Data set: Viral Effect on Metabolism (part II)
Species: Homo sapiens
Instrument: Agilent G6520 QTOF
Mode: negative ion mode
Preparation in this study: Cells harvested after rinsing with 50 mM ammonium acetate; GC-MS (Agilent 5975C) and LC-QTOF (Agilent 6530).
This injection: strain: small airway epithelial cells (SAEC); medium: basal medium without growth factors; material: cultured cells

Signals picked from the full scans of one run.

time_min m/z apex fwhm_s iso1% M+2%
10.52 467.152 4.2e3 26 - -
10.52 419.055 2.5e3 27 - -
10.52 511.141 2.3e3 26 - -
10.52 745.419 2.0e3 32 - -
10.52 647.348 2.0e3 46 - -
10.52 390.118 1.8e3 36 - -
10.52 439.049 1.7e3 20 - -
10.54 647.100 4.9e3 18 29 -
10.54 275.050 4.7e3 45 - -
10.54 305.027 4.1e3 7 - -
10.54 688.372 3.2e3 29 - -
10.54 719.399 2.8e3 27 46 -
10.54 359.034 2.8e3 15 - -
10.54 422.995 2.6e3 42 - -
10.54 589.071 2.3e3 19 - -
10.54 641.093 2.3e3 20 - -
10.54 663.080 2.1e3 14 - -
10.54 753.061 1.9e3 15 - -
10.54 428.164 1.9e3 26 - -
10.54 315.043 1.9e3 32 - -
10.54 646.352 1.9e3 45 - -
10.54 529.041 1.9e3 13 - -
10.54 731.081 1.9e3 16 193 -
10.54 729.404 1.7e3 44 - -
10.54 662.360 1.7e3 53 - -
10.54 707.107 1.6e3 11 - -
10.54 593.136 1.6e3 12 - -
10.55 267.093 4.7e3 45 - -
10.55 410.098 4.6e3 26 - -
10.55 507.064 3.7e3 28 - -
10.55 705.388 3.2e3 28 44 -
10.55 672.375 2.8e3 30 - -
10.55 715.413 2.6e3 28 - -
10.55 703.382 2.4e3 32 - -
10.55 674.360 2.2e3 32 - -
10.55 718.395 2.2e3 27 - -
10.55 573.115 1.9e3 15 - -
10.57 357.032 4.7e3 38 - -
10.57 533.124 3.8e3 16 - -
10.57 704.372 3.5e3 30 - -
10.57 590.255 3.3e3 34 - -
10.57 733.408 1.8e3 27 - -
10.57 548.223 1.8e3 10 - -
10.57 702.380 1.8e3 28 - -
10.57 201.027 1.7e3 35 - -
10.57 716.400 1.7e3 27 - -
10.57 262.073 1.7e3 32 - -
10.57 487.030 1.6e3 13 - -
10.59 547.213 4.3e3 35 - -
10.59 447.042 3.9e3 27 - -
10.59 510.992 2.3e3 19 - -
10.59 633.301 2.1e3 28 - -
10.59 730.392 1.9e3 39 - -
10.59 421.011 1.8e3 21 - -
10.59 367.043 1.8e3 21 - -
10.59 576.966 1.6e3 16 - -
10.60 432.083 3.5e3 17 - -
10.60 527.146 3.1e3 34 - -
10.60 690.390 3.0e3 30 - -
10.60 241.217 2.9e3 183 - -
10.60 366.041 2.3e3 19 - -
10.60 676.358 1.9e3 26 - -
10.62 471.002 4.2e3 21 - -
10.62 309.102 4.0e3 52 - -
10.62 267.144 3.1e3 46 - -
10.62 732.414 2.3e3 22 - -
10.62 621.337 1.6e3 14 - -
10.62 539.323 1.6e3 15 - -
10.64 263.069 4.8e3 39 - -
10.64 333.065 3.4e3 34 - -
10.64 381.002 2.9e3 24 - -
10.64 462.999 2.6e3 22 - -
10.64 143.108 2.3e3 247 - -
10.64 475.297 1.6e3 15 - -
10.65 397.027 1.9e3 21 - -
10.65 373.059 1.8e3 13 - -
10.65 279.058 1.7e3 12 - -
10.67 286.103 3.2e3 137 - -
10.67 728.418 1.6e3 27 - -
10.69 198.966 5.0e3 70 - -
10.69 232.020 3.2e3 21 - -
10.69 296.122 2.8e3 25 - -
10.69 329.060 1.8e3 15 - -
10.69 246.003 1.8e3 18 - -
10.69 489.283 1.6e3 14 - -
10.70 410.987 3.1e3 34 - -
10.70 352.942 2.9e3 52 - -
10.70 190.010 2.4e3 18 - -
10.70 411.055 2.0e3 8 - -
10.70 274.055 1.7e3 10 - -
10.70 246.006 1.7e3 17 - -
10.70 622.347 1.6e3 11 - -
10.72 423.083 2.6e3 12 - -
10.74 313.186 3.4e3 30 - -
10.74 291.057 3.3e3 26 - -
10.74 251.064 3.2e3 37 - -
10.74 330.982 2.6e3 17 - -
10.74 367.115 2.4e3 29 - -
10.74 418.086 1.9e3 22 - -
10.74 411.048 1.8e3 22 - -
10.74 365.248 1.7e3 7 - -
10.74 269.245 1.6e3 40 - -
10.74 565.317 1.6e3 44 - -
10.75 255.981 3.9e3 22 - -
10.75 580.349 3.6e3 25 - -
10.75 502.990 1.6e3 16 - -
10.77 228.932 4.0e3 37 - -
10.77 171.139 3.8e3 520 - -
10.77 339.046 3.3e3 28 - -
10.77 334.896 2.3e3 47 - -
10.77 269.044 2.1e3 50 - -
10.77 352.862 1.9e3 69 - -
10.77 258.050 1.8e3 78 - -
10.79 563.323 4.1e3 26 48 -
10.79 387.030 2.4e3 53 - -
10.79 754.435 2.1e3 24 - -
10.79 367.119 2.1e3 9 - -
10.79 134.974 2.0e3 70 - -
10.79 537.317 1.9e3 18 - -
10.79 349.096 1.8e3 12 - -
10.80 368.977 2.8e3 42 - -
10.80 459.311 2.4e3 20 - -
10.80 606.362 2.4e3 22 - -
10.80 608.373 2.0e3 33 - -
10.82 270.941 3.9e3 57 - -
10.82 354.122 2.6e3 23 - -
10.82 342.102 1.8e3 12 - -
10.82 621.349 1.6e3 87 - -
10.82 519.211 1.6e3 11 - -
10.84 294.904 4.9e3 36 - -
10.84 286.973 4.0e3 42 - -
10.84 339.042 3.1e3 6 - -
10.84 394.979 2.0e3 36 - -
10.84 547.224 2.0e3 8 - -
10.84 400.867 1.9e3 36 - -
10.84 371.081 1.9e3 12 - -
10.84 271.027 1.8e3 8 - -
10.84 287.101 1.6e3 44 - -
10.85 345.003 4.3e3 11 - -
10.85 280.981 3.6e3 141 - -
10.87 310.931 2.1e3 28 - -
10.87 194.985 1.8e3 23 - -
10.87 397.017 1.6e3 16 - -
10.89 122.969 4.2e3 60 - -
10.89 164.979 2.7e3 46 - -
10.89 276.943 2.6e3 88 - -
10.89 297.041 2.0e3 18 - -
10.89 380.994 1.9e3 14 - -
10.90 401.105 1.8e3 12 - -
10.92 345.083 2.4e3 17 - -
10.92 426.962 1.9e3 29 - -
10.92 416.844 1.6e3 15 - -
10.94 204.970 5.1e3 60 - -
10.94 156.954 3.2e3 53 - -
10.94 199.171 2.4e3 250 - -
10.94 337.230 2.2e3 60 - -
10.94 178.984 2.0e3 42 - -
10.94 329.065 1.9e3 23 - -
10.94 271.030 1.8e3 7 - -
10.94 365.243 1.6e3 6 - -
10.95 339.045 2.9e3 27 - -
10.95 325.027 1.7e3 7 - -
10.97 255.026 2.4e3 50 - -
10.97 307.031 1.8e3 25 - -
10.99 230.988 3.3e3 174 - -
10.99 489.292 2.3e3 9 - -
10.99 360.986 2.2e3 23 - -
10.99 495.282 1.7e3 11 - -
11.00 267.142 3.2e3 11 - -
11.00 311.172 1.7e3 32 - -
11.00 372.999 1.6e3 29 - -
11.02 263.012 3.2e3 43 - -
11.02 232.924 2.1e3 30 - -
11.02 334.140 1.9e3 5 - -
11.02 609.359 1.8e3 53 - -
11.02 384.953 1.6e3 21 - -
11.04 357.169 3.4e3 65 - -
11.04 235.046 2.7e3 24 - -
11.05 258.987 2.5e3 61 - -
11.05 350.868 2.3e3 57 - -
11.05 391.241 1.7e3 22 - -
11.05 563.334 1.6e3 7 - -
11.07 320.996 1.9e3 90 - -
11.07 273.025 1.8e3 14 - -
11.09 344.963 4.2e3 26 - -
11.09 345.010 3.4e3 25 - -
11.09 360.990 2.2e3 15 - -
11.09 165.021 1.8e3 31 - -
11.09 380.989 1.6e3 14 - -
11.10 291.093 2.7e3 13 - -
11.10 243.076 2.5e3 62 - -
11.10 177.986 2.2e3 121 - -
11.12 176.930 2.0e3 130 - -
11.12 217.089 1.9e3 20 - -
11.12 368.918 1.8e3 16 - -
11.12 497.275 1.7e3 19 - -
11.14 516.285 1.6e3 31 - -
11.15 146.047 3.9e3 37 - -
11.15 310.879 3.5e3 66 - -
11.15 325.190 2.1e3 49 - -
